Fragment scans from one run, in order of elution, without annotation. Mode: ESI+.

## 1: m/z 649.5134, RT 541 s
115.112 45
173.151 60
231.197 41
337.102 58
645.951 70
646.452 89
646.951 108
647.458 57
647.949 41
649.504 999

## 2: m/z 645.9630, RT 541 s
115.106 543
117.091 999
233.172 942
241.174 500
280.183 485
309.203 657
637.437 557
640.994 728
641.498 813
641.950 500

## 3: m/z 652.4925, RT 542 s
115.110 50
173.153 58
640.986 60
649.426 86
649.504 934
650.006 999
650.506 531
652.485 384

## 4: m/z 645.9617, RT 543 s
115.112 55
117.090 72
173.154 132
637.436 90
638.439 59
640.993 138
641.494 75
641.944 77
642.456 79
645.954 999

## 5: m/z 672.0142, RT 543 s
173.156 195
365.129 113
640.443 999
640.947 733
641.449 436
641.955 319
669.438 159
669.925 273
670.420 181
670.507 152

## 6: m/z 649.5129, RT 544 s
115.111 33
173.154 51
231.196 37
640.987 60
641.492 42
645.956 106
646.456 127
646.954 82
647.458 36
649.505 999

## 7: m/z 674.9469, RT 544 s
175.131 77
640.445 999
640.945 604
641.445 255
641.958 105
654.945 82
655.439 79
666.470 69
671.498 146
672.995 69

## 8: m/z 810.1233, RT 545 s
115.112 538
117.090 365
173.152 740
215.145 269
365.128 317
501.904 259
640.445 999
640.948 932
641.445 375
810.118 874

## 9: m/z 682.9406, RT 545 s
365.132 128
626.960 109
640.441 993
640.948 999
641.046 115
641.443 196
641.946 196
680.509 165
681.008 146
682.934 470

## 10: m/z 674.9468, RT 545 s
629.457 102
640.442 999
640.946 834
641.445 516
641.942 285
648.434 94
654.941 99
655.934 135
672.000 122
672.510 99

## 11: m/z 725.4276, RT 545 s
115.108 47
640.444 999
640.943 410
641.442 286
641.954 72
648.925 66
682.933 95
722.902 49
723.576 68
725.424 121

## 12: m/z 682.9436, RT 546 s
626.963 126
640.444 999
640.945 780
641.449 351
641.953 117
648.436 114
648.953 117
679.451 105
680.489 231
681.013 144

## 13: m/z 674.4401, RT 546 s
365.132 90
640.442 999
640.946 837
641.446 409
641.939 122
654.927 82
671.506 115
672.001 112
672.514 90
674.440 214

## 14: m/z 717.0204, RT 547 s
157.120 183
637.966 175
638.973 154
640.441 950
640.946 999
641.456 223
641.953 171
714.536 564
715.032 252
717.018 605

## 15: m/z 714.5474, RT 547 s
157.122 152
173.154 109
640.443 789
640.943 575
641.443 118
641.938 216
711.404 101
711.909 267
712.501 132
714.537 999

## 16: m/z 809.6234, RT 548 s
115.111 286
117.090 119
173.152 137
174.153 104
233.176 171
640.445 466
640.948 305
641.447 204
807.550 125
809.613 999

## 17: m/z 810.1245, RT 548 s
115.111 114
117.090 84
173.152 148
175.130 56
231.195 154
640.440 237
640.948 95
641.452 68
801.094 62
810.115 999

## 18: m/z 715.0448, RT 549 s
115.110 106
117.091 129
157.121 152
233.174 112
640.442 524
640.942 355
641.438 198
711.921 175
712.515 175
715.039 999

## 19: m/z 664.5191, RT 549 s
231.184 171
233.174 176
387.285 125
626.970 266
627.477 216
629.437 176
629.946 181
655.994 477
656.490 181
664.510 999

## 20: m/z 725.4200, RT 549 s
640.442 999
640.601 124
640.946 815
641.443 349
656.407 107
682.932 151
720.454 97
722.317 137
722.554 137
723.514 151

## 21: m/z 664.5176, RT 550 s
115.111 90
117.090 88
173.151 174
232.202 64
655.997 272
656.493 113
657.004 85
660.986 80
661.477 100
664.510 999

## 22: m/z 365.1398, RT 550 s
105.033 909
165.073 954
278.970 863
285.816 999

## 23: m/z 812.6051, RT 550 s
115.111 113
117.092 74
173.154 221
174.156 74
233.172 76
641.442 72
809.619 700
810.117 999
810.618 531
812.593 576

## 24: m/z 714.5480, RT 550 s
157.122 696
371.231 525
640.449 959
640.942 999
706.019 525
711.024 373
711.516 707
712.007 525
712.507 838
713.009 434

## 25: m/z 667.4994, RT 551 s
115.111 108
117.089 76
173.153 111
640.450 82
655.997 115
656.498 79
664.510 999
665.011 792
665.514 497
667.491 598

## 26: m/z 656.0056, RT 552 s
115.110 421
173.152 603
231.192 437
269.718 300
270.220 290
298.742 268
356.780 329
652.486 252
652.980 230
655.999 999

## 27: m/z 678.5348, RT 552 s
337.102 66
338.106 78
365.135 442
366.137 90
640.443 95
671.008 65
674.969 162
675.476 138
675.968 121
678.527 999

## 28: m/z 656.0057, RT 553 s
115.112 300
173.153 999
174.156 224
231.196 616
233.174 389
269.720 316
289.239 218
298.738 435
327.761 270
652.979 213

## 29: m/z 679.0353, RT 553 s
115.111 600
173.151 461
337.103 293
365.134 999
366.138 245
640.446 278
670.016 307
675.471 883
675.973 538
677.452 927

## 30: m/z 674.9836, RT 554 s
115.110 470
117.092 182
173.155 402
365.132 504
640.442 203
666.454 309
670.969 461
671.472 999
671.976 313
672.023 203

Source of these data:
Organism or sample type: Homo sapiens
Instrument: maXis
Material: skin swab
Dataset: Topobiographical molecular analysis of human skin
